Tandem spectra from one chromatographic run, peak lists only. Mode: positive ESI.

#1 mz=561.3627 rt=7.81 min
m/z	Relative intensity
561.3639	100
525.3524	35
525.8578	25
526.3568	10
558.3583	7
558.0247	7
559.3589	4
117.0965	4
505.3296	3
525.7893	3
559.0257	3
131.0756	3
259.1409	2
389.2567	2
558.6907	2
132.0783	2
181.0894	2
99.0881	2
519.3215	2

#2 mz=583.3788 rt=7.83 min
m/z	Relative intensity
583.3779	100
554.3723	4
554.8800	3
117.0959	3
505.3018	2
555.3857	2
563.3519	2
117.0613	2
447.2589	1
547.8790	1
175.1348	1
389.2191	1
547.3716	1
131.0757	1
233.1805	1
145.0926	1
143.0904	1
339.2888	1
291.2249	1
528.0178	1
555.8826	1
313.2057	1

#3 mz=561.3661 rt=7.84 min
m/z	Relative intensity
561.3635	100
525.3525	29
525.8511	23
559.3770	12
526.3638	12
558.3599	11
558.6942	9
558.0197	8
131.0748	8
559.0291	5
87.0502	4
99.0863	3
117.0975	3
108.0943	3
115.0814	3

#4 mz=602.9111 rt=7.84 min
m/z	Relative intensity
103.0449	100
375.2032	86
175.1384	74
599.4121	74
576.3942	69
265.0481	68
433.2412	67
601.3508	64
165.0966	63
549.3286	61
599.8970	60
543.0205	58
117.0967	54
376.2076	47
542.7011	44
81.0783	39
577.3943	39
233.1845	38
505.3274	38
550.3320	38
569.9091	38

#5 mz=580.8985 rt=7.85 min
m/z	Relative intensity
554.3733	100
389.2168	64
175.1413	54
563.3365	49
389.2547	48
145.0915	45
117.0954	44
554.8779	39
117.0596	34
505.2992	32
339.2921	32
233.1797	32
447.2543	31
563.3820	27
99.0865	27
564.3480	26
547.8616	22
547.3685	19
157.1304	18
255.1620	18

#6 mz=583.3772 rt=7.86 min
m/z	Relative intensity
583.3763	100
554.3774	4
555.3882	3
447.2565	2
117.0975	2
554.8747	2
175.1394	2
117.0607	2
331.1790	1
131.0754	1
339.2940	1
563.3342	1
313.1998	1
528.0207	1
505.3003	1
99.0893	1
389.2186	1
273.1681	1
506.3098	1
157.1062	1
389.2513	1
255.1627	1

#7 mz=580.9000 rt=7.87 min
m/z	Relative intensity
554.3717	100
554.8779	76
117.0978	62
563.3458	53
313.1993	51
175.1369	42
389.2531	36
447.2599	35
505.3048	35
131.0770	31
175.1030	28
145.0953	28
157.1296	25
577.3940	24
506.3234	23
339.2855	21
118.1008	19
186.1323	19
117.0615	18
547.8644	18

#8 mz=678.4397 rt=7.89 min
m/z	Relative intensity
678.4371	100
642.4279	8
642.9265	6
131.0761	4
117.0971	4
175.1368	4
233.1799	4
99.0865	3
675.4222	2
676.4338	2
193.1240	2
115.0815	2
643.9305	2
487.3280	2
157.1262	2
643.4487	1
405.2084	1
157.1073	1
247.1613	1

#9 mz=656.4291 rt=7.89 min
m/z	Relative intensity
656.4247	100
620.4191	15
117.0986	6
131.0769	5
620.9130	4
621.4190	4
103.0453	3
654.4268	2
175.1368	2
233.1770	2
477.2648	2
115.0826	2
99.0873	2
103.0797	2
627.4152	2
361.1840	1
593.3575	1

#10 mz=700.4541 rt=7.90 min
m/z	Relative intensity
700.4522	100
117.0964	5
131.0742	4
175.1388	3
103.0466	2
565.3229	2
681.4039	2
507.2737	2
623.3782	2
313.1998	2
157.1119	2
671.9517	2
233.1781	2
333.1485	1
664.9414	1
391.1952	1
664.4443	1
99.0864	1
389.2594	1
255.1582	1
545.3648	1
291.2246	1

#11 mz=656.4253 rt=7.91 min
m/z	Relative intensity
656.4238	100
117.0963	5
620.4094	4
175.1373	4
620.9117	4
131.0755	3
99.0896	2
593.3486	2
621.4109	2
627.4192	2
627.9180	2
233.1780	2
361.1880	2
389.2504	1
419.2284	1
313.2021	1
157.1287	1
108.0916	1
478.2829	1
596.0712	1
477.2721	1
596.3906	1

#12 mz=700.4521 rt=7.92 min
m/z	Relative intensity
700.4512	100
117.0981	4
233.1771	3
175.1387	3
449.2388	2
389.2594	2
391.1956	2
671.9573	2
671.4532	2
186.1287	2
157.1133	1
664.4410	1
681.4108	1
507.2849	1
87.0513	1
565.3248	1
447.2995	1
306.2865	1
131.0751	1
291.2269	1
115.0803	1
103.0469	1

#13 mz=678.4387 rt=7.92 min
m/z	Relative intensity
678.4371	100
117.0969	4
175.1380	4
389.2505	3
642.4261	2
405.2108	2
186.1304	2
649.9397	2
579.3364	2
87.0507	2
131.0764	2
637.3777	2
103.0458	2
521.3003	2
233.1779	1
649.4312	1
463.2521	1
347.1685	1
157.1071	1
157.1272	1
99.0877	1
313.2019	1

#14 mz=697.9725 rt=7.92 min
m/z	Relative intensity
694.4603	100
117.0979	48
694.9663	47
175.1381	43
671.4420	22
449.2387	21
623.3618	20
233.1824	20
131.0752	19
681.4161	18
695.4655	16
87.0516	16
367.2042	14
157.1296	14
333.1595	13
235.1204	12
99.0875	11
389.2543	10
371.2403	10
157.1103	10
507.2793	10
158.0820	9

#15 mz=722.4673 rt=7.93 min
m/z	Relative intensity
722.4639	100
117.0969	5
175.1379	5
157.1110	4
693.4669	4
115.0817	4
667.3846	3
131.0770	3
331.2170	3
233.1808	3
177.1178	3
686.4561	3
133.0932	2
719.4424	2
693.9648	2
186.1273	2
719.5027	2
609.3441	2
645.4711	2
551.3053	2
493.2599	2
157.1342	2

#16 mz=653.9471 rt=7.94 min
m/z	Relative intensity
175.1376	100
117.0977	84
419.2320	51
627.4224	51
651.3954	46
535.3224	39
103.0454	37
627.9258	37
233.1762	37
593.3511	37
477.2700	34
131.0790	33
157.1087	33
361.1858	33
620.4064	31
87.0506	29
255.1602	28
147.0702	26
652.3868	24
81.0387	23
371.2444	23
650.4221	22

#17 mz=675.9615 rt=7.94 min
m/z	Relative intensity
672.4523	100
117.0966	79
175.1397	66
233.1801	55
672.9606	52
637.3727	39
463.2508	36
103.0453	34
521.2922	33
579.3333	33
186.1282	29
347.1700	27
87.0507	27
649.4261	25
131.0766	23
405.2087	22
642.4193	22
389.2495	21
157.1078	21
289.1297	21
157.1289	20
649.9357	20

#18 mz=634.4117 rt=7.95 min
m/z	Relative intensity
634.4111	100
175.1373	4
117.0958	3
605.4104	3
607.3676	2
233.1796	2
631.4528	2
375.1997	2
131.0772	2
337.2354	2
389.2550	2
157.1296	2
115.0843	2
598.9015	1
103.0451	1
313.2029	1
598.3937	1
605.9018	1
491.2898	1
157.1087	1
433.2461	1
99.0852	1

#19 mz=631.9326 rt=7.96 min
m/z	Relative intensity
117.0972	100
175.1387	85
630.3768	58
433.2424	56
605.4049	49
103.0450	48
375.2036	47
598.3963	43
337.2377	40
628.4044	40
186.1306	39
157.1093	38
549.3179	36
313.2030	33
115.0816	29
598.9026	29
131.0767	28
607.3650	28
491.2870	27
331.2127	22
628.9166	22
376.2035	21

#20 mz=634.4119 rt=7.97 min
m/z	Relative intensity
634.4122	100
175.1389	5
117.0966	3
605.4084	3
433.2431	2
607.3719	2
631.4545	2
87.0507	2
375.1975	2
491.2856	1
157.1100	1
605.9163	1
186.1304	1
313.2026	1
631.4109	1
606.4102	1
103.0470	1
233.1805	1
157.1274	1
317.1606	1
632.4586	1
371.2426	1

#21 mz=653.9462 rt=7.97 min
m/z	Relative intensity
117.0969	100
650.4410	69
651.3947	60
175.1370	51
419.2263	50
361.1872	50
103.0448	48
157.1092	46
535.3176	44
650.9399	41
627.9304	37
627.4274	37
157.1284	34
303.1464	33
593.3589	33
233.1807	33
652.3998	31
313.2021	31
131.0764	30
447.2964	30
477.2665	27
87.0503	26

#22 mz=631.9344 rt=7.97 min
m/z	Relative intensity
117.0963	100
175.1368	49
433.2401	48
605.9108	48
233.1773	40
605.4141	39
313.2032	37
549.3265	36
375.2017	34
161.0856	34
157.1270	33
628.4095	33
99.0860	31
103.0458	30
186.1292	29
607.3640	28
598.8994	28
491.2841	26
115.0800	26
598.3986	25
608.3801	25
629.4426	24

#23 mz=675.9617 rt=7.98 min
m/z	Relative intensity
672.4544	100
672.9525	51
117.0968	44
175.1399	35
637.3871	29
131.0765	24
103.0453	19
389.2531	19
463.2560	19
673.4492	19
649.4287	18
521.2940	17
674.4194	17
671.9459	17
233.1789	17
87.0514	16
108.0926	16
673.9576	15
157.1270	15
642.9447	15
313.1978	13
329.1921	12

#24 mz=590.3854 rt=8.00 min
m/z	Relative intensity
590.3848	100
554.3760	34
554.8760	26
555.3791	12
131.0756	5
519.3169	4
532.6874	3
117.0972	3
555.8786	3
175.1395	2
554.3141	2
447.2960	2
99.0880	2
389.2457	2
89.0676	2
189.1177	2
255.1553	2
194.1105	2
331.2133	2
371.2446	2
533.3576	2
103.0821	2

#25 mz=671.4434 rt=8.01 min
m/z	Relative intensity
671.4462	100
634.4131	14
634.9127	14
117.0980	12
131.0768	12
667.9191	12
668.4234	8
175.1363	7
99.0892	5
668.9230	5
157.1255	5
115.0814	4
669.4252	4
157.1133	4
635.4144	3
233.1776	3
177.1196	3
277.2176	3
367.2043	3
331.2104	3
391.2421	3
472.3844	3

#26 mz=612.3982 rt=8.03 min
m/z	Relative intensity
612.3980	100
583.3953	3
117.0967	3
583.8994	3
117.0607	2
584.3989	2
175.1382	2
389.2144	2
313.1985	2
447.2920	1
157.1106	1
99.0848	1
563.3436	1
371.2368	1
576.8891	1
279.2387	1
447.2514	1
81.0395	1
429.2937	1
159.1439	1
147.1058	1
175.1049	1

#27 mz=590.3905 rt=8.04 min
m/z	Relative intensity
590.3871	100
554.3746	34
554.8770	26
555.3773	14
131.0759	10
117.0951	7
411.3665	5
95.0931	5
505.3255	5
587.4097	4
147.1200	4
175.1354	4
279.2356	3
403.2307	3
533.0270	3

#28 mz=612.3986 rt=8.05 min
m/z	Relative intensity
612.3975	100
583.3912	5
583.8955	4
563.3410	3
175.1396	3
117.0968	3
131.0754	2
505.3021	2
584.4041	2
157.1080	2
389.2560	2
389.2163	1
447.2599	1
279.2381	1
576.3901	1
552.3719	1
331.1741	1
186.1298	1
576.8929	1
117.0585	1
233.1784	1
331.2101	1

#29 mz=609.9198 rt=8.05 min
m/z	Relative intensity
583.3943	100
117.0973	90
583.8943	69
563.3405	59
389.2191	45
175.1365	44
584.3941	43
505.3020	42
115.0827	39
505.3449	39
447.2562	37
547.6976	37
117.0602	36
606.4148	33
233.1799	33
131.0752	31
99.0864	29
607.0527	28
606.9214	27
607.3871	24
186.1273	22
606.3774	22

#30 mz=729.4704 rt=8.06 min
m/z	Relative intensity
729.4722	100
117.0967	9
175.1373	7
233.1778	4
157.1080	4
103.0468	4
306.2831	4
87.0526	4
313.2028	3
131.0722	3
693.9630	3
99.0860	3
693.4596	3
623.3588	3
727.4645	3
727.5227	2
115.0826	2
396.0983	2
563.3607	2
157.1310	2

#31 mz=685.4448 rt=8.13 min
m/z	Relative intensity
685.4456	100
175.1380	4
117.0978	3
186.1287	3
535.3134	2
651.3987	2
233.1774	2
157.1095	2
593.3524	2
419.2256	2
447.2973	2
103.0470	2
313.2015	2
361.1866	2
389.2521	2
656.4395	1
371.2448	1
477.2657	1
683.4490	1
131.0757	1
99.0875	1
683.5023	1

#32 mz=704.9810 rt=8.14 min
m/z	Relative intensity
117.0972	100
701.4748	95
701.9686	55
175.1376	53
695.4251	49
233.1783	47
405.2087	44
157.1278	43
637.3810	41
157.1093	40
115.0808	36
389.2531	32
186.1292	30
487.3262	28
521.2992	28
579.3418	27
447.2925	27
331.2137	24
678.4459	23
163.1020	21
702.4957	21
137.1146	20

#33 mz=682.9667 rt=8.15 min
m/z	Relative intensity
117.0968	100
175.1378	86
233.1780	58
651.3965	57
389.2506	46
679.4540	45
103.0455	39
186.1301	37
99.0866	36
313.2016	35
419.2256	34
535.3092	34
593.3498	33
115.0826	31
681.4592	30
447.2943	30
477.2663	28
536.3143	27
157.1078	26
679.9561	25
157.1254	25
656.4366	25

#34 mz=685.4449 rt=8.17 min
m/z	Relative intensity
685.4454	100
117.0968	5
175.1370	3
651.3930	3
389.2523	3
477.2706	2
361.1900	2
419.2294	2
593.3454	2
186.1299	2
656.4449	2
103.0449	2
535.3098	2
205.1104	2
233.1795	2
313.2026	1
656.9462	1
447.2918	1
505.3317	1
131.0779	1
157.1078	1
147.0717	1

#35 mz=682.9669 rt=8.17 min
m/z	Relative intensity
175.1379	100
117.0961	82
679.4620	78
651.3944	60
361.1894	58
593.3541	47
103.0457	43
535.3127	41
679.9597	40
233.1804	40
186.1314	38
680.4688	33
205.1129	31
389.2531	29
477.2700	27
419.2310	26
447.2973	25
656.9478	25
157.1313	25
115.0803	23
505.3433	23
99.0879	21

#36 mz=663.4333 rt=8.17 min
m/z	Relative intensity
663.4315	100
661.4583	4
117.0968	3
233.1792	3
175.1384	3
433.2406	2
549.3252	2
491.2855	2
157.1087	2
103.0454	2
447.2929	2
607.3660	2
634.4294	2
389.2513	2
313.2000	2
375.1987	2
660.4639	1
87.0512	1
505.3330	1
186.1295	1
99.0863	1
157.1265	1

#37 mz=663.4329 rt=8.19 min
m/z	Relative intensity
663.4313	100
117.0968	4
661.4597	3
175.1376	3
157.1260	3
634.4314	2
491.2809	2
375.2002	2
549.3262	2
233.1802	2
389.2532	2
607.3602	2
103.0441	2
331.2124	2
433.2449	2
186.1285	2
447.2907	2
161.0877	1
634.9308	1
635.4346	1
660.4407	1
131.0764	1

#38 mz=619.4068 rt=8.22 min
m/z	Relative intensity
619.4036	100
337.2382	32
583.3965	29
583.8950	25
584.4030	15
131.0759	13
117.0969	10
307.2274	8
338.2404	8
279.2367	6
461.2686	4
557.3705	4
447.2925	4
253.2286	4
617.3927	4
280.2405	3
135.1245	3
540.0038	3
616.4061	3
87.0512	3
308.2352	3
99.0882	3

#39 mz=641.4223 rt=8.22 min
m/z	Relative intensity
641.4191	100
175.1393	4
612.4199	4
117.0966	3
389.2540	3
563.3392	3
505.3150	3
447.2886	2
157.1279	2
313.2038	2
581.3806	2
613.4177	2
447.2534	2
639.4294	1
371.2448	1
612.9108	1
99.0870	1
117.0612	1
390.2542	1
621.3921	1
87.0513	1
581.7198	1

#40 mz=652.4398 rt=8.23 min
m/z	Relative intensity
649.4200	100
650.4084	52
648.9152	51
549.3280	40
117.0969	38
175.1378	32
650.0837	32
596.0621	31
447.2990	31
375.1993	30
491.2932	30
650.7394	27
87.0503	27
613.4052	25
99.0870	24
649.9149	24
118.1005	24
619.4159	22
103.0439	21
595.3859	21
233.1790	21
419.2596	21

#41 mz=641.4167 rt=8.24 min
m/z	Relative intensity
641.4184	100
612.4179	5
117.0954	4
175.1373	2
563.3378	2
389.2461	2
505.3006	2
447.2562	2
313.1992	2
581.3896	2
117.0613	2
612.9122	2
564.3482	2
447.2943	1
621.3906	1
99.0875	1
389.2166	1
331.1771	1
131.0766	1
613.4234	1
118.1002	1
331.2101	1

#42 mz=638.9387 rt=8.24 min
m/z	Relative intensity
175.1372	100
117.0955	97
612.4162	77
447.2955	67
389.2552	61
505.2995	50
612.9225	49
117.0622	47
637.3915	47
233.1806	43
635.4267	42
581.3860	42
447.2574	41
636.0662	41
389.2128	35
313.1993	32
563.3459	31
331.1843	30
635.9238	29
605.4047	27
157.1267	26
622.4070	26

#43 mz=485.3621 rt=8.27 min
m/z	Relative intensity
485.3616	100
483.3804	21

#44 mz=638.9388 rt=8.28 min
m/z	Relative intensity
117.0975	100
612.4146	94
635.4378	72
389.2510	65
612.9208	62
175.1396	56
447.2953	53
447.2524	52
563.3396	50
635.9338	47
115.0813	42
525.1802	41
505.3013	40
635.7330	33
635.3883	33
389.2182	32
157.1122	32
505.3420	31
117.0600	31
186.1270	29
581.2476	29
448.2623	28

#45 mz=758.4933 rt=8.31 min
m/z	Relative intensity
758.4921	100
175.1394	5
117.0969	4
389.2549	4
739.4518	3
233.1786	3
99.0879	3
186.1299	3
447.2922	2
333.1552	2
623.3628	2
87.0496	2
158.0796	2
115.0814	2
157.1131	2
103.0460	2
565.3192	2
449.2356	2
505.3417	2
391.1974	1
371.2440	1
507.2794	1

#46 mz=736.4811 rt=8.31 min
m/z	Relative intensity
736.4796	100
117.0976	6
175.1393	5
579.3396	4
186.1292	4
233.1771	3
389.2567	3
637.3744	2
447.2967	2
115.0809	2
521.2953	2
331.2110	2
157.1099	2
463.2530	2
313.2011	2
99.0883	2
695.4284	2
165.0859	2
405.2120	2
696.4255	2
707.9776	2
103.0451	2

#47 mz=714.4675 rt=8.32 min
m/z	Relative intensity
714.4674	100
117.0971	7
175.1385	5
233.1799	4
709.4296	3
535.3116	3
447.2926	3
651.3918	3
389.2556	3
593.3534	2
419.2277	2
331.2156	2
157.1100	2
477.2715	2
103.0461	2
186.1301	1
505.3423	1
115.0822	1
685.4598	1
361.1867	1
313.2030	1
536.3127	1

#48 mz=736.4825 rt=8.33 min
m/z	Relative intensity
736.4809	100
117.0967	7
157.1102	4
175.1388	4
695.4196	4
233.1801	3
405.2108	3
447.2948	2
389.2562	2
165.0884	2
463.2525	2
186.1284	2
579.3320	2
521.2862	2
313.2026	2
99.0870	2
115.0806	2
103.0461	2
347.1723	1
87.0513	1
637.3760	1
291.2203	1

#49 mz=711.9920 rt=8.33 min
m/z	Relative intensity
175.1392	100
117.0972	70
186.1295	54
709.4370	48
103.0469	44
389.2533	43
593.3511	43
708.4722	43
233.1788	41
535.3103	39
651.4031	37
157.1274	36
710.4448	35
87.0521	33
477.2697	32
708.9653	31
331.2103	30
685.4622	29
419.2230	27
447.2970	26
157.1093	26
361.1895	24

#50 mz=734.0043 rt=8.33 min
m/z	Relative intensity
117.0966	100
175.1377	85
730.5037	84
103.0448	47
579.3391	46
447.2911	45
99.0883	41
637.3739	40
405.2165	39
186.1279	39
389.2531	39
115.0821	36
233.1810	33
695.4207	33
313.2000	28
707.4766	27
306.2831	25
730.9856	25
347.1695	24
157.1096	21
331.2138	21
729.9919	21

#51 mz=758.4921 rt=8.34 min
m/z	Relative intensity
758.4954	100
117.0968	6
175.1362	5
739.4471	4
447.2920	4
565.3179	3
389.2549	3
233.1789	3
449.2385	3
157.1155	3
333.1512	3
331.2138	2
186.1271	2
313.2021	2
507.2785	2
681.3954	2
99.0870	2
391.1962	2
103.0449	2
623.3710	2
177.1191	2
755.4642	2

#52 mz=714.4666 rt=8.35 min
m/z	Relative intensity
714.4662	100
117.0967	5
419.2292	4
709.4370	4
175.1379	3
651.3892	3
389.2557	3
535.3067	2
447.2985	2
477.2677	2
103.0463	2
186.1292	2
505.3358	2
593.3505	2
361.1844	2
685.4654	2
157.1114	1
233.1781	1
313.2031	1
157.1263	1
215.1510	1
594.3584	1

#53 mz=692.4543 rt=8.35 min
m/z	Relative intensity
692.4520	100
117.0968	5
175.1376	4
233.1788	3
389.2538	3
665.4082	3
663.4556	3
103.0442	2
549.3169	2
607.3640	2
491.2856	2
433.2437	2
157.1264	2
331.2156	2
313.2023	2
447.2952	1
689.4465	1
176.1429	1
375.1968	1
317.1583	1
690.1088	1
608.3715	1

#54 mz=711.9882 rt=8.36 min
m/z	Relative intensity
117.0975	100
175.1368	74
233.1789	53
709.4438	45
419.2303	43
708.4740	40
709.1163	39
313.2040	37
361.1860	35
87.0509	34
205.1123	33
157.1258	32
593.3505	32
103.0453	31
651.3945	30
447.2943	30
186.1300	29
708.8016	27
147.0717	25
389.2508	24
477.2626	23
505.3354	23

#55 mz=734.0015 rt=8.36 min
m/z	Relative intensity
730.4898	100
117.0952	51
175.1382	41
729.9927	38
730.9927	36
731.4963	28
306.2812	28
389.2538	24
99.0875	18
157.1083	18
157.1299	17
233.1774	16
331.2133	14
695.4203	14
186.1286	13
707.4778	13
87.0507	13
579.3436	12
291.2149	12
103.0444	12
115.0805	12
191.0927	12

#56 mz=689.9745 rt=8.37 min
m/z	Relative intensity
117.0963	100
175.1375	94
103.0457	55
233.1776	47
665.4105	42
115.0820	42
491.2859	41
433.2462	39
389.2536	38
607.3658	38
686.4492	37
157.1277	34
663.4391	33
99.0872	32
375.1981	32
663.9550	32
157.1075	31
447.2909	28
313.2045	28
549.3254	27
550.3256	21
186.1289	21

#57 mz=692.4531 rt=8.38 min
m/z	Relative intensity
692.4524	100
117.0968	6
175.1381	3
103.0451	3
433.2439	3
375.2033	3
389.2539	3
233.1797	2
447.2892	2
665.4131	2
549.3240	2
87.0517	2
491.2911	2
607.3661	2
689.4504	2
663.4535	2
186.1268	2
313.2013	1
99.0883	1
161.0881	1
157.1262	1
621.4238	1

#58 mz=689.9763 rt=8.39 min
m/z	Relative intensity
117.0966	100
175.1393	89
389.2533	69
157.1084	64
103.0450	57
665.4088	56
607.3671	51
186.1300	49
549.3258	46
663.4490	46
313.2019	43
686.9691	39
433.2447	38
447.2916	38
115.0826	38
375.2011	37
491.2833	37
233.1803	36
331.2121	32
371.2414	30
99.0862	27
493.2961	26

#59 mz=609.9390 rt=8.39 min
m/z	Relative intensity
117.0972	100
389.2530	87
369.3553	87
175.1379	71
447.2926	69
505.3325	65
606.7247	54
606.3925	48
563.3751	48
607.0528	44
115.0803	40
331.2110	38
99.0867	31
233.1761	29
186.1307	28
525.2923	27
177.1163	26
313.2127	26
583.3293	25
157.1087	24
371.2448	23
448.3051	22

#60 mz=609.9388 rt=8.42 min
m/z	Relative intensity
389.2558	100
369.3562	97
447.2969	66
505.3375	60
117.0976	53
175.1377	53
233.1785	43
606.7189	39
583.3419	36
163.1522	33
313.2025	32
331.2076	32
525.2847	31
606.4042	31
607.0443	29
133.0922	27
448.2996	25
157.1270	24
563.3784	23
81.0769	22
109.1068	22
587.0493	21

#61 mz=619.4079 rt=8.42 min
m/z	Relative intensity
619.4059	100
616.4001	55
583.3940	31
616.0701	31
616.7371	29
583.8973	26
584.4044	12
617.4041	11
617.0724	10
117.0971	7
447.2996	5
403.2387	5
389.2557	5
505.3325	4
331.1981	4
583.3448	4
561.3663	4
131.0751	4
448.2929	3
175.1379	3
584.8965	3
615.9881	3

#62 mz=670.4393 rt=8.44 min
m/z	Relative intensity
670.4395	100
117.0967	6
175.1369	4
389.2523	3
447.3006	3
641.4376	3
233.1793	3
157.1097	3
389.2229	2
621.3812	2
641.9366	2
505.3328	2
447.2543	2
313.2046	2
563.3561	2
117.0591	2
505.3005	2
186.1311	2
115.0810	2
59.0573	1
99.0854	1
87.0512	1

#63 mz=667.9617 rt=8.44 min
m/z	Relative intensity
664.7656	100
665.0941	91
665.4344	67
117.0977	64
175.1380	57
641.9383	36
157.1279	32
665.7670	30
641.4371	29
389.2192	28
563.3476	27
115.0815	26
133.0904	24
389.2515	23
621.3840	23
447.2617	21
505.3027	20
664.4513	20
233.1783	19
664.9393	16
610.4190	15
313.2020	14

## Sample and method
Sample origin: Mus musculus
Mass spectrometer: impact
Method: LC-MS C18 positive ESI, maXis Impact
Extract: 50% methanol
Infection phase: post
Treatment: uninfected control
Health: healthy
Latitude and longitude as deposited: 32.84 N, 117.26 W
Material: feces
Time: day 10 post-infection
Accession: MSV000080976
